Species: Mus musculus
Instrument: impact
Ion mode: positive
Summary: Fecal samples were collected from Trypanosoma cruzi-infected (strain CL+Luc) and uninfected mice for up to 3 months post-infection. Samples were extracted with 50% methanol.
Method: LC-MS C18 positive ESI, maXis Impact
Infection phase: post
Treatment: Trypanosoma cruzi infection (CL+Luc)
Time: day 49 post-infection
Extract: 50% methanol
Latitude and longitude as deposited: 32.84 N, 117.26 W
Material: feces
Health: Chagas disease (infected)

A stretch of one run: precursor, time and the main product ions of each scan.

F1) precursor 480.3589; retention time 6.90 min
86.1029 (108), 104.1117 (659), 105.1136 (77), 125.0043 (452), 149.1003 (166), 166.0652 (98), 181.0295 (197), 184.0773 (999), 240.1027 (223), 356.1530 (112)

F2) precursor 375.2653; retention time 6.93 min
109.1046 (66), 123.0483 (120), 137.0637 (50), 149.0637 (121), 151.0797 (999), 152.0851 (65), 163.0795 (110), 177.0944 (66), 191.1105 (207), 337.2109 (49)

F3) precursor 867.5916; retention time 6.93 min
103.0810 (186), 117.0957 (127), 131.0746 (999), 132.0774 (207), 795.5471 (505), 796.5504 (232)

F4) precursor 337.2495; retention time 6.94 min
95.0888 (52), 123.0481 (999), 124.0535 (46), 137.0642 (61), 149.0645 (50), 261.1034 (68), 293.2542 (79), 305.2136 (137), 319.1989 (63), 321.2463 (49)

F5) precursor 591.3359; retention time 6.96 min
124.0798 (22), 180.1056 (327), 181.1082 (27), 299.1405 (36), 301.1575 (999), 302.1610 (182), 303.1726 (173), 304.1773 (39), 466.2352 (202), 467.2387 (80)

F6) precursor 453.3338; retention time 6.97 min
115.0409 (999), 119.0934 (102), 123.0473 (415), 137.0648 (309), 149.1357 (119), 151.0783 (130), 163.0797 (184), 177.0952 (133), 191.1100 (137), 361.2725 (428)

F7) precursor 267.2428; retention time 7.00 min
93.0754 (325), 95.0912 (300), 97.0316 (237), 107.0897 (244), 125.0644 (301), 155.1127 (205), 197.1567 (337), 209.1575 (224), 211.1733 (999), 225.1865 (219)

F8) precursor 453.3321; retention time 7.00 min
107.0884 (436), 115.0418 (856), 123.0486 (753), 137.0669 (420), 151.0783 (513), 163.0817 (333), 165.0957 (403), 191.1095 (599), 317.2475 (999), 331.1803 (360)

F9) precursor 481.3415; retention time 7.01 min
81.0747 (77), 104.1117 (192), 149.0997 (108), 184.0774 (83), 187.0390 (441), 205.0496 (78), 224.0954 (372), 317.2488 (999), 318.2501 (267), 479.2990 (77)

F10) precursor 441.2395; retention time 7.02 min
105.0737 (145), 121.1084 (121), 133.1057 (133), 144.0853 (183), 147.1205 (136), 149.1009 (999), 150.0970 (165), 175.1130 (137), 175.1535 (131), 189.1314 (513)

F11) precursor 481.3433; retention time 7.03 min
149.0997 (270), 165.0961 (138), 180.0695 (139), 184.0760 (197), 187.0402 (267), 224.0960 (999), 280.1571 (209), 292.1588 (132), 317.2482 (779), 318.2554 (187)

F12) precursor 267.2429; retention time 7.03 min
91.0618 (323), 93.0778 (296), 95.0917 (676), 99.0488 (361), 192.9143 (353), 209.1573 (300), 211.1746 (999), 223.1777 (346), 225.1905 (513), 229.1562 (292)

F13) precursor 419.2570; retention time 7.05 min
95.0911 (351), 133.1051 (215), 147.1200 (208), 149.1360 (225), 161.1372 (211), 175.1524 (200), 189.1670 (192), 197.0847 (999), 231.1035 (205), 399.3278 (415)

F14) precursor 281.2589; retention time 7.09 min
81.0768 (80), 83.0907 (74), 109.1060 (133), 111.1212 (70), 121.0322 (74), 121.1060 (116), 147.1200 (112), 149.0280 (999), 150.0308 (130), 225.1842 (114)

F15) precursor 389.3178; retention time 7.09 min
121.1058 (336), 133.1055 (432), 135.1214 (536), 147.1212 (463), 149.1371 (361), 159.1209 (294), 161.1352 (434), 175.1519 (353), 215.1829 (442), 371.2971 (999)

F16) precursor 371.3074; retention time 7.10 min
107.0899 (785), 109.1054 (712), 119.0905 (673), 121.1059 (700), 133.1062 (923), 135.1210 (844), 147.1210 (655), 149.1369 (785), 161.1371 (999), 215.1833 (759)

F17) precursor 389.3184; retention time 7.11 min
121.1061 (310), 133.1053 (425), 135.1214 (549), 147.1216 (550), 149.1370 (433), 161.1363 (491), 175.1525 (368), 201.1669 (313), 215.1838 (354), 371.2964 (999)

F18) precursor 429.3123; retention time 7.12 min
81.0755 (450), 85.0338 (938), 109.1087 (571), 147.1200 (425), 149.1003 (474), 161.0998 (447), 175.1159 (744), 189.1330 (656), 201.1673 (450), 426.3605 (999)

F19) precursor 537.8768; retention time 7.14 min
103.0439 (433), 117.0954 (999), 131.0746 (511), 132.1075 (805), 175.1396 (649), 233.1779 (561), 361.1878 (523), 504.3281 (589), 504.8315 (388), 511.3427 (649)

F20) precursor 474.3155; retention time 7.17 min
131.0751 (336), 149.1000 (145), 151.0786 (108), 165.0925 (112), 181.0887 (134), 189.1302 (104), 230.1182 (143), 438.2912 (999), 438.7956 (524), 439.2933 (270)

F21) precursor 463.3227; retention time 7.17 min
131.0746 (495), 149.1017 (84), 149.1367 (93), 151.0794 (999), 165.0954 (104), 191.1102 (84), 331.2137 (116), 389.2497 (102), 403.2318 (123), 425.3451 (82)

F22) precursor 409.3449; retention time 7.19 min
123.0484 (999), 137.0644 (177), 147.1194 (86), 149.0633 (251), 151.0800 (127), 161.1378 (82), 163.0811 (245), 361.2437 (103), 391.3224 (561), 392.3265 (114)

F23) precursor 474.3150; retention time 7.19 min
95.0900 (194), 131.0753 (477), 135.1211 (194), 149.1013 (389), 149.1351 (204), 151.0802 (220), 165.0957 (849), 201.1003 (305), 438.2897 (999), 438.7928 (596)

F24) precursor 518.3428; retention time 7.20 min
103.0436 (871), 117.0959 (999), 118.0946 (515), 317.1629 (599), 375.1989 (531), 433.2455 (684), 489.3235 (557), 491.2832 (531), 515.3405 (787), 516.3785 (502)

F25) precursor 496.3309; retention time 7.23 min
86.1019 (358), 98.9888 (244), 109.1085 (216), 116.0760 (999), 135.0816 (224), 155.0160 (694), 389.2135 (318), 467.3136 (376), 467.8099 (287), 494.3473 (506)

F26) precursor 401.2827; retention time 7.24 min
95.0907 (59), 121.1049 (56), 123.0857 (79), 147.1205 (69), 149.1386 (46), 151.0798 (999), 152.0841 (131), 177.0949 (96), 191.1101 (319), 205.1251 (121)

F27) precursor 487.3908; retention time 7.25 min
117.0595 (553), 117.0950 (521), 123.0477 (446), 125.0636 (596), 331.1786 (559), 389.2166 (747), 447.2520 (999), 448.2538 (806), 485.3231 (639), 485.3604 (790)

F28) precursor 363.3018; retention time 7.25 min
109.1043 (35), 123.0487 (999), 124.0498 (53), 137.0642 (237), 149.0643 (193), 151.0788 (29), 163.0783 (255), 177.0985 (34), 345.2825 (32), 361.2706 (29)

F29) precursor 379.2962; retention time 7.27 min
120.0666 (47), 123.0490 (999), 124.0525 (104), 137.0664 (48), 149.0624 (58), 163.0804 (51), 277.2158 (49), 333.2845 (100), 339.2246 (110), 361.2751 (191)

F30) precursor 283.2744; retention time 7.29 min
83.0911 (243), 93.0753 (280), 95.0908 (320), 97.0699 (197), 97.1062 (246), 107.0904 (290), 121.1054 (274), 135.1214 (332), 149.1369 (218), 281.2509 (999)

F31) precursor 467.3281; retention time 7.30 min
149.1001 (65), 151.0771 (53), 152.0820 (32), 194.1327 (80), 261.1877 (31), 317.2483 (999), 318.2522 (232), 319.2545 (20), 465.3017 (62)

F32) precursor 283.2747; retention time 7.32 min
83.0913 (445), 93.0755 (458), 95.0908 (469), 97.0697 (345), 97.1069 (396), 107.0904 (471), 121.1058 (457), 135.1217 (579), 149.1371 (405), 281.2509 (999)

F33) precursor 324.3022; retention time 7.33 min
79.0602 (223), 81.0758 (753), 93.0751 (287), 95.0907 (999), 109.1060 (487), 121.1063 (258), 133.1053 (236), 147.1213 (269), 306.2826 (844), 307.2675 (284)

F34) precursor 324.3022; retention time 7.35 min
67.0607 (302), 81.0758 (810), 91.0592 (255), 93.0750 (344), 95.0908 (999), 107.0905 (242), 109.1060 (578), 133.1059 (248), 306.2820 (862), 307.2689 (312)

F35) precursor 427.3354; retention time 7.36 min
107.0920 (78), 121.1080 (55), 135.1215 (98), 151.0798 (999), 152.0834 (166), 161.1369 (95), 191.1101 (309), 205.1260 (148), 339.2224 (151), 357.2353 (150)

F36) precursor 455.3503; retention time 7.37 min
109.1064 (158), 115.0415 (999), 119.0881 (133), 147.1229 (135), 149.1014 (133), 151.0765 (106), 159.1204 (171), 165.0953 (93), 363.2853 (126), 453.2596 (145)

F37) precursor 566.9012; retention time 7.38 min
99.0860 (266), 103.0427 (235), 117.0958 (787), 165.0951 (999), 175.1380 (465), 233.1800 (280), 361.1863 (325), 533.3502 (218), 535.3103 (283), 540.3525 (317)

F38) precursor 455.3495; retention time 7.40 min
95.0912 (265), 109.1049 (119), 115.0413 (999), 121.1077 (173), 123.1222 (171), 159.1219 (110), 161.1366 (109), 173.1374 (106), 189.1666 (142), 363.2888 (112)

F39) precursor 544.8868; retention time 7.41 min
99.0855 (290), 103.0431 (406), 117.0957 (999), 157.1273 (271), 161.0822 (280), 175.1360 (860), 375.1984 (339), 433.2430 (360), 491.2871 (319), 518.3459 (311)

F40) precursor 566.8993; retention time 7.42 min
103.0433 (722), 117.0955 (999), 147.0711 (403), 157.1071 (341), 165.0946 (886), 175.1359 (601), 419.2279 (746), 533.3378 (346), 535.3055 (578), 540.3547 (540)

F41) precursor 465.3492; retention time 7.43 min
149.1031 (351), 149.1380 (167), 151.0812 (259), 165.0939 (499), 166.0972 (189), 189.1306 (299), 201.1691 (160), 294.3195 (999), 312.3271 (164), 317.2478 (153)

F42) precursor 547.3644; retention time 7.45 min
103.0433 (999), 117.0958 (973), 157.1282 (515), 184.0755 (764), 233.1806 (615), 375.2061 (964), 433.2458 (619), 434.2438 (532), 491.2807 (698), 518.3541 (672)

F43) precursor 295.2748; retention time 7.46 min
95.0914 (183), 97.0337 (187), 107.0902 (215), 123.0845 (199), 123.1221 (173), 211.1722 (343), 223.1707 (194), 225.1892 (999), 239.2041 (610), 253.2189 (241)

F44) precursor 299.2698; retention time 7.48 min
81.0755 (566), 83.0902 (290), 95.0906 (404), 97.1064 (275), 107.0898 (347), 109.1068 (360), 123.1224 (462), 133.1060 (226), 141.1317 (999), 297.2734 (223)

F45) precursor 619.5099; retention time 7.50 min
131.0739 (38), 321.2431 (999), 322.2465 (213), 584.3887 (30), 584.8840 (23)

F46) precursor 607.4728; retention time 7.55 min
117.0962 (301), 131.0749 (392), 163.0777 (157), 165.0956 (909), 166.0987 (128), 306.0797 (318), 337.2377 (999), 338.2376 (155), 605.3750 (421), 605.8759 (302)

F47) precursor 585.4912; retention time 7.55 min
117.0960 (181), 131.0753 (258), 253.2220 (159), 261.2251 (284), 279.2342 (999), 280.2380 (277), 297.2463 (192), 547.3544 (174), 583.3618 (634), 583.8610 (297)

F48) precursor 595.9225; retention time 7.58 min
103.0438 (365), 117.0945 (999), 131.0748 (287), 151.0781 (388), 175.1366 (786), 233.1773 (344), 313.2042 (225), 403.3612 (272), 569.3709 (344), 593.3498 (283)

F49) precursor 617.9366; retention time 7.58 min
103.0445 (348), 115.0777 (263), 117.0964 (999), 157.1074 (169), 175.1374 (380), 233.1794 (219), 321.2406 (236), 405.2109 (181), 540.0035 (331), 591.4012 (173)

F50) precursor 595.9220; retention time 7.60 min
103.0442 (263), 108.0901 (296), 117.0960 (999), 175.1361 (744), 233.1781 (445), 361.1857 (328), 419.2266 (289), 535.3096 (234), 569.3773 (297), 593.3486 (362)

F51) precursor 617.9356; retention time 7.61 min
87.0487 (279), 103.0421 (227), 117.0951 (999), 157.1250 (229), 175.1364 (476), 321.2395 (384), 322.2753 (505), 347.1699 (239), 540.0154 (251), 591.3947 (246)

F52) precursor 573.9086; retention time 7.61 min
87.0488 (297), 99.0865 (467), 103.0433 (571), 117.0955 (999), 157.1272 (391), 175.1364 (960), 276.0680 (450), 375.2033 (313), 491.2878 (330), 547.3699 (339)

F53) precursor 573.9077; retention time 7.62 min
87.0505 (308), 103.0431 (402), 117.0963 (945), 157.1264 (326), 175.1378 (614), 276.0673 (999), 375.1996 (273), 433.2430 (295), 547.3679 (245), 549.3246 (300)

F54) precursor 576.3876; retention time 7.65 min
103.0442 (290), 117.0955 (310), 133.0653 (236), 175.1373 (450), 214.0859 (225), 276.0676 (999), 317.1581 (251), 433.2425 (332), 491.2877 (240), 549.3282 (316)

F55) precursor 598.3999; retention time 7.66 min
103.0441 (521), 117.0941 (421), 123.0490 (453), 131.0767 (548), 311.2206 (383), 462.2701 (571), 477.2720 (428), 595.4557 (999), 596.3390 (741), 596.4573 (631)

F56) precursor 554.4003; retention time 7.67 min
84.0872 (453), 87.0494 (560), 117.0957 (675), 131.0741 (648), 157.1270 (666), 175.1361 (999), 389.2141 (527), 518.3577 (356), 525.3514 (731), 526.3509 (449)

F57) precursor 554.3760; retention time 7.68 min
81.0372 (415), 87.0488 (513), 117.0612 (422), 117.0943 (999), 175.1399 (473), 331.1788 (365), 389.2130 (614), 447.2551 (439), 525.3549 (672), 525.8461 (678)

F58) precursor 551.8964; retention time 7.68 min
99.0858 (400), 117.0949 (999), 131.0734 (308), 175.1344 (639), 233.1789 (225), 255.1552 (261), 389.2295 (340), 448.2580 (254), 525.3486 (851), 525.8527 (328)

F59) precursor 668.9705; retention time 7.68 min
103.0781 (211), 117.0952 (389), 131.0750 (999), 175.1378 (200), 403.2336 (78), 635.4196 (431), 635.9171 (322), 636.4227 (96), 665.4263 (81), 667.3997 (176)

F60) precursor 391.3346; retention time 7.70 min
81.0755 (63), 95.0908 (113), 97.1091 (48), 123.0485 (999), 126.0249 (50), 137.0640 (150), 149.0629 (339), 163.0788 (237), 389.2439 (46)
